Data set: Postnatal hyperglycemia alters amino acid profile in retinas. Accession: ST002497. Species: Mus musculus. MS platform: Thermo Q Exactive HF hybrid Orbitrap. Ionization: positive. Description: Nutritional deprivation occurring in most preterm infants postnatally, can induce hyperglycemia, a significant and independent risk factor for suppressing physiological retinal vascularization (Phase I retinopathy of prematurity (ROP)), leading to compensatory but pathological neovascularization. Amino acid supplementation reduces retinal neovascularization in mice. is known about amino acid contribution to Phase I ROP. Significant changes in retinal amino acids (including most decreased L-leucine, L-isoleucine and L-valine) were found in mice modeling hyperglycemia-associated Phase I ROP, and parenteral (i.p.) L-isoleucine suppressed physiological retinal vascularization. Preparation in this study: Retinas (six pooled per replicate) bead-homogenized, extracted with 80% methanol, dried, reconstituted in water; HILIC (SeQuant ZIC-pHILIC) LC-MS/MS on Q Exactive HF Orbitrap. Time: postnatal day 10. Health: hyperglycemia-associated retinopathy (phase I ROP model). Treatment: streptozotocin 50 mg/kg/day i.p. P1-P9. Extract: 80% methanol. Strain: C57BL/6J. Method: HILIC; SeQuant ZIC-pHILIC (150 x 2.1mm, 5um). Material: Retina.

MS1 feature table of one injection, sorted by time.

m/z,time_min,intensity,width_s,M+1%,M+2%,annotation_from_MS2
120.066,10.75,2.2e7,12,3,-,
156.077,10.75,9.2e6,11,4,-,histidine; C6H9N3O2 [M+H]+
74.061,10.75,1.0e6,10,-,-,
110.072,10.75,7.5e5,11,-,-,
276.191,10.75,5.4e5,16,-,-,
258.184,10.75,4.6e5,11,-,-,
258.110,10.78,6.0e7,17,7,1,
146.117,10.78,8.2e6,21,6,-,C7H16NO2+
280.092,10.78,2.8e6,11,8,-,C8H20NO6P [M+Na]+
131.970,10.80,4.6e5,15,-,-,
258.034,10.83,4.7e5,12,-,-,
132.049,10.87,2.4e7,18,5,-,
389.179,10.87,5.7e6,15,15,-,
154.059,10.87,1.1e6,21,-,-,
131.993,10.90,2.2e6,16,-,-,
132.055,10.90,4.7e5,14,-,-,
104.107,10.90,4.5e5,18,-,-,
131.999,10.90,4.5e5,24,-,-,
216.251,10.93,1.7e6,14,-,-,
132.186,10.93,1.2e6,16,-,-,
131.660,10.93,6.0e5,17,-,-,
72.056,10.93,4.5e5,15,-,-,
131.658,10.96,7.8e5,18,-,-,
132.498,10.96,7.5e5,18,-,-,
285.128,10.96,5.5e5,14,-,-,
263.146,10.98,7.6e7,15,7,1,
133.074,10.98,2.5e7,25,4,-,
114.067,10.98,6.2e6,27,5,-,
525.285,10.98,1.8e6,9,17,-,
264.143,10.98,1.4e6,15,-,-,
664.117,10.98,4.6e5,9,-,-,
132.077,11.00,2.3e9,27,5,-,
131.995,11.03,2.2e6,10,-,-,
132.022,11.03,2.1e6,21,-,-,
132.187,11.03,1.2e6,13,-,-,
87.079,11.03,7.2e5,21,-,-,
263.222,11.03,5.7e5,17,-,-,
132.097,11.03,5.1e5,21,-,-,
115.051,11.03,4.4e5,22,-,-,
131.967,11.05,1.0e6,12,-,-,
132.094,11.05,9.1e5,18,-,-,
132.096,11.05,6.8e5,20,-,-,
132.158,11.05,4.9e5,27,-,-,
132.104,11.08,2.2e7,9,6,-,
132.105,11.13,1.1e7,12,11,-,
132.131,11.13,1.8e6,12,-,-,
131.893,11.13,6.7e5,28,-,-,
116.071,11.13,4.5e5,13,-,-,
90.056,11.15,2.4e7,26,3,-,
215.069,11.18,8.7e5,12,-,-,
177.039,11.18,6.4e5,10,-,-,
217.129,11.20,5.7e6,10,10,-,
129.066,11.20,2.2e6,10,-,-,
261.144,11.20,6.6e5,14,-,-,
94.063,11.20,6.2e5,12,-,-,
190.118,11.20,4.4e5,15,-,-,
156.077,11.23,2.5e7,16,5,-,
230.095,11.23,2.1e6,12,-,-,
110.072,11.23,2.0e6,8,-,-,
165.088,11.26,3.4e6,14,-,-,
147.044,11.26,2.7e6,6,-,-,
125.996,11.26,2.3e6,6,-,-,
126.047,11.26,1.9e6,8,-,-,
148.004,11.26,8.6e5,29,-,-,
190.071,11.26,5.6e5,11,-,-,
110.006,11.26,4.9e5,6,-,-,
147.108,11.28,2.2e6,8,-,-,
229.118,11.28,1.3e6,17,-,-,
130.076,11.28,9.2e5,8,-,-,
120.066,11.31,6.8e5,20,-,-,
110.049,11.31,5.5e5,15,-,-,
110.027,11.34,5.4e7,17,1,4,
167.048,11.34,1.3e7,18,3,3,
235.041,11.34,6.5e6,15,4,8,
147.109,11.34,3.4e6,12,-,-,
126.048,11.34,2.6e6,10,-,-,
92.017,11.34,1.1e6,15,-,-,
252.036,11.34,5.7e5,12,-,-,
126.022,11.37,3.0e8,20,0,4,
251.036,11.37,4.4e7,17,3,7,
308.091,11.37,2.3e7,18,9,3,
146.092,11.37,1.5e7,15,3,-,
143.049,11.37,1.4e7,18,2,3,
376.051,11.37,7.5e6,14,5,11,
127.025,11.37,6.1e6,17,-,-,
501.066,11.37,4.5e6,12,8,14,
485.071,11.37,2.9e6,12,7,16,
518.093,11.37,2.4e6,14,9,16,
626.081,11.37,2.2e6,12,15,22,
393.078,11.37,1.7e6,14,-,-,
610.086,11.37,1.5e6,12,16,18,
433.105,11.37,8.8e5,17,14,-,
108.012,11.37,8.3e5,18,-,-,
127.019,11.37,7.9e5,21,-,-,
360.056,11.37,7.7e5,15,-,-,
735.101,11.37,7.1e5,12,23,31,
110.048,11.37,5.5e5,12,-,-,
751.095,11.37,5.4e5,14,16,36,
147.174,11.37,4.9e5,11,-,-,
643.108,11.37,4.6e5,14,-,-,
